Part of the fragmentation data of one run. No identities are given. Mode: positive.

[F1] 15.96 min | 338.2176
Abundant (33-100%): [59.0650	338.2190]
Less abundant (8-33%): [60.0649]
Low abundance (0-8%): [60.0890	321.3097]

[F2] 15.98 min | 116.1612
Abundant (33-100%): [74.0989]
Low abundance (0-8%): [72.0829]

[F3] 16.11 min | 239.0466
Abundant (33-100%): [179.0231	179.0288	239.0466]
Less abundant (8-33%): [138.0022	161.9978	180.9946]

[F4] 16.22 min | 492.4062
Abundant (33-100%): [102.1257	102.1286	492.4050]

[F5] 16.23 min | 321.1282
Abundant (33-100%): [321.1280]
Less abundant (8-33%): [59.0620	84.0808	238.9396	262.9736]

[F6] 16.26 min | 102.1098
Abundant (33-100%): [60.0476	60.0837	74.0989	74.1013]
Less abundant (8-33%): [58.0693	60.0925	72.0817]

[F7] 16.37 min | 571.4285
Abundant (33-100%): [571.4228	571.4363]
Less abundant (8-33%): [513.1963	562.9031]

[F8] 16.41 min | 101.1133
Abundant (33-100%): [101.1101]
Less abundant (8-33%): [55.0560	59.0521	59.0564	59.0607	59.0673	83.0860	101.1130]

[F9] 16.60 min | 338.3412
Abundant (33-100%): [59.0608	59.0706	338.3363	338.3415]
Less abundant (8-33%): [60.0662]

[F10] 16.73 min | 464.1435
Abundant (33-100%): [74.0954	431.0866	447.0970	447.1090	447.1180	447.1269	464.1387	464.1448]

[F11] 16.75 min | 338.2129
Abundant (33-100%): [59.0630	338.2142]
Less abundant (8-33%): [59.0673	59.0717]
Low abundance (0-8%): [60.0640	60.0683]

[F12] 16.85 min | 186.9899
Abundant (33-100%): [104.9941	169.9644	169.9681	169.9755	186.9890]
Less abundant (8-33%): [88.0188	127.9560	145.1037]

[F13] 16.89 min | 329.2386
Abundant (33-100%): [174.9893	174.9930	176.9855	250.9973	252.9934	253.0002	329.2401]
Less abundant (8-33%): [98.9850	98.9920	174.9856	285.0186]

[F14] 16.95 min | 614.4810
Abundant (33-100%): [614.1719	614.1824	614.1964	614.4590	614.4695	614.4801	614.4906	614.4976	614.5081]
Less abundant (8-33%): [614.1264	614.2944	614.3365	614.3575	614.3820	614.4485	614.8724	614.9390]

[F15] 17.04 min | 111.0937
Abundant (33-100%): [111.0912	111.0957]
Less abundant (8-33%): [68.0540	69.0718	83.0630]
Low abundance (0-8%): [54.9084	55.0582	56.0566	68.0459	70.0664	83.0565	83.0861	94.0685	95.0619	96.0632	96.0729]

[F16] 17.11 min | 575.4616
Abundant (33-100%): [59.0663	575.4593	575.4661]
Less abundant (8-33%): [59.0609	493.2393]

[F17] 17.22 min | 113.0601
Abundant (33-100%): [113.0597]
Less abundant (8-33%): [69.0425]
Low abundance (0-8%): [55.0226	55.0614	57.0746	57.0810	58.0684	67.0589	69.0343	69.0578]

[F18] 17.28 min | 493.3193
Abundant (33-100%): [435.2529	435.2617	435.2735	493.3142	493.3205]
Less abundant (8-33%): [102.1312	435.2853]

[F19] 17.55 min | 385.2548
Abundant (33-100%): [59.0607	59.0651	385.2501	385.2584]

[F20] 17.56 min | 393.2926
Abundant (33-100%): [149.0237	150.0310	393.2921]
Less abundant (8-33%): [150.0206	167.0371]

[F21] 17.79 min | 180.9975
Abundant (33-100%): [122.9681	122.9775	139.9910	139.9944	139.9994	163.9964	180.9965]

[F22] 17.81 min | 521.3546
Abundant (33-100%): [463.2774	463.2895	463.2956	463.3078	521.3517]
Less abundant (8-33%): [463.3138	463.3199	521.3614]

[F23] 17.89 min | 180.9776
Abundant (33-100%): [122.9776	122.9870	180.9737	180.9794]
Less abundant (8-33%): [98.9751	121.9644	123.0920	140.0012	150.9847]

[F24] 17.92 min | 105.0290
Abundant (33-100%): [105.0275	105.0319]
Low abundance (0-8%): [59.9350	61.0029	62.9863	77.0368	77.0429	87.0579]

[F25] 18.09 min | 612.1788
Abundant (33-100%): [612.1701	612.1771	612.1841]
Low abundance (0-8%): [88.1118	356.0685	357.0636	401.9867	409.9747	425.8571	444.8380	468.8990	483.8082	487.8629	492.9127	549.8027	594.9194	595.1538	609.9558	610.3467]

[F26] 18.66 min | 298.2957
Abundant (33-100%): [248.2489	266.2505	266.2551]
Less abundant (8-33%): [97.0613	163.1468	256.9637	265.2463	281.1742	281.2334]

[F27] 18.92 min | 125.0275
Abundant (33-100%): [83.0655	83.9978	125.0243	125.0306]
Less abundant (8-33%): [83.0024	108.0843]

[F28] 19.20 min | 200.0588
Abundant (33-100%): [98.9721	98.9763	139.9993	140.0026	140.0060	158.9923	159.0012	200.0576]
Less abundant (8-33%): [139.9909	140.9655	158.0069	158.9121	158.9887	158.9976	159.0386]

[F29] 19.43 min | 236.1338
Abundant (33-100%): [113.0596	236.1327	236.1370]
Less abundant (8-33%): [104.0740	153.0646	159.0638	177.0587	194.1272	194.9115]

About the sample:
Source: Homo sapiens
Study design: Plasma lipidomics of women with cervical intraepithelial neoplasia grades 1 and 2/3, cervical cancer, and healthy controls. The study asks how plasma lipids change along progression from normal to precancer to cancer.
Preparation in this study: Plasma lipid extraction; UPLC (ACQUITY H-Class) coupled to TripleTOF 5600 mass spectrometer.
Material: plasma
Clinical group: cervical intraepithelial neoplasia grade 2/3
Study: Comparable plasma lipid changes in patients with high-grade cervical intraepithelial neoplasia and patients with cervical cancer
